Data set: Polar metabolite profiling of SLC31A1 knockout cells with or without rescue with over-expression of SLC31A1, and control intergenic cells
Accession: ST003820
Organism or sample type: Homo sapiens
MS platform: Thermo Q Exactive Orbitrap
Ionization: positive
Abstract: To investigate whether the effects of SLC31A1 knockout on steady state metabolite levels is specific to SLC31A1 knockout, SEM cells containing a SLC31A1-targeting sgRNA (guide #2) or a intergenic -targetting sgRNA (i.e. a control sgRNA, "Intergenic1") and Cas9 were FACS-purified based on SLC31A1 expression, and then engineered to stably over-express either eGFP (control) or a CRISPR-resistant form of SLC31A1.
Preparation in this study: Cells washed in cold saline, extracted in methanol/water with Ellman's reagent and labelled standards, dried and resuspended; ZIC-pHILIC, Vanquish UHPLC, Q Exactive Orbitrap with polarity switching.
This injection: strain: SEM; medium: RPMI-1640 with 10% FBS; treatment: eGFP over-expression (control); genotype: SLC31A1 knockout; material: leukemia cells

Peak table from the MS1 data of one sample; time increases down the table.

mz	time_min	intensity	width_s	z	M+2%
501.390	7.35	4.0e5	22	-	-
80.049	7.35	2.9e5	29	-	-
440.944	7.38	7.4e5	59	-	-
121.087	7.38	7.3e5	21	-	-
310.176	7.38	5.2e5	30	-	-
778.517	7.38	4.7e5	16	-	-
220.093	7.38	3.3e5	16	-	-
71.073	7.38	2.4e5	14	-	-
116.105	7.41	1.3e6	11	-	-
116.080	7.41	1.2e6	19	-	-
221.017	7.41	6.8e5	16	-	-
257.149	7.41	3.5e5	30	-	-
122.120	7.41	2.6e5	16	-	-
116.064	7.43	3.0e6	16	-	-
116.059	7.43	1.0e6	17	-	-
160.034	7.43	4.2e5	16	-	-
354.202	7.43	3.6e5	24	-	-
116.083	7.46	1.5e6	17	-	-
163.111	7.46	3.2e5	19	-	-
116.036	7.49	2.2e6	21	-	-
159.096	7.49	3.7e5	21	-	-
469.400	7.49	3.1e5	16	-	-
172.097	7.49	2.7e5	51	-	-
90.091	7.49	2.7e5	86	-	-
375.224	7.49	2.4e5	25	-	-
116.105	7.51	1.5e6	8	-	-
126.091	7.51	3.4e5	48	-	-
270.145	7.51	3.2e5	11	-	-
779.520	7.51	2.3e5	10	-	-
122.081	7.54	1.9e6	6	-	-
189.123	7.54	1.1e6	22	-	-
182.092	7.54	1.0e6	10	-	-
116.040	7.54	8.0e5	21	-	-
117.077	7.54	4.8e5	8	-	-
117.068	7.57	2.8e6	8	-	-
786.165	7.57	4.6e5	25	-	-
195.038	7.57	4.1e5	25	-	-
194.102	7.57	2.3e5	18	-	-
168.149	7.57	2.3e5	18	-	-
247.092	7.59	1.1e6	19	-	-
131.162	7.59	2.6e5	59	-	-
256.093	7.62	1.9e6	21	-	-
184.060	7.62	1.6e6	25	-	-
229.155	7.62	1.4e6	19	1	-
172.108	7.62	7.0e5	21	-	-
121.065	7.62	4.1e5	14	-	-
178.061	7.62	4.0e5	14	-	-
233.135	7.62	2.5e5	13	-	-
119.049	7.65	2.8e6	13	1	-
196.072	7.65	1.3e6	19	-	-
215.175	7.65	6.6e5	18	-	-
343.234	7.65	4.7e5	16	-	-
215.103	7.65	3.0e5	22	-	-
129.092	7.65	3.0e5	11	-	-
223.108	7.65	2.7e5	13	-	-
186.040	7.65	2.4e5	16	-	-
147.044	7.67	2.7e6	14	1	-
191.105	7.67	2.5e6	11	-	-
127.076	7.67	1.7e6	14	-	-
156.074	7.67	1.5e6	11	-	-
381.137	7.67	1.2e6	30	-	-
220.101	7.67	8.7e5	24	-	-
158.081	7.67	8.7e5	64	-	-
202.119	7.67	7.3e5	19	-	-
173.081	7.67	7.0e5	14	-	-
144.096	7.67	5.7e5	13	-	-
200.103	7.67	4.5e5	35	-	-
194.113	7.67	3.4e5	11	-	-
144.138	7.67	2.9e5	65	-	-
391.128	7.67	2.5e5	62	-	-
172.071	7.67	2.4e5	11	-	-
146.081	7.70	1.3e6	16	-	-
202.071	7.70	9.9e5	29	-	-
118.065	7.70	8.8e5	16	1	-
152.047	7.70	7.4e5	105	-	-
182.092	7.70	7.3e5	10	-	-
150.998	7.70	5.2e5	18	-	-
173.136	7.70	2.9e5	65	-	-
257.096	7.70	2.8e5	21	-	-
229.191	7.70	2.6e5	19	-	-
230.066	7.70	2.5e5	16	-	-
187.071	7.73	2.7e6	27	1	29
169.061	7.73	1.1e6	24	-	-
189.099	7.73	5.0e5	11	-	-
190.071	7.73	4.1e5	21	-	-
137.082	7.73	4.1e5	29	-	-
182.072	7.73	4.0e5	11	-	-
110.060	7.73	3.2e5	11	-	-
126.102	7.73	2.8e5	32	-	-
163.098	7.73	2.7e5	27	-	-
124.063	7.75	5.8e5	16	-	-
233.113	7.75	4.9e5	24	-	-
303.099	7.75	3.0e5	10	-	-
226.118	7.75	2.8e5	45	-	-
133.061	7.75	2.6e5	26	-	-
190.084	7.78	1.1e6	13	-	-
189.094	7.78	7.0e5	13	-	-
267.064	7.78	4.2e5	16	-	-
189.156	7.78	2.7e5	16	-	-
170.129	7.81	2.2e6	24	1	-
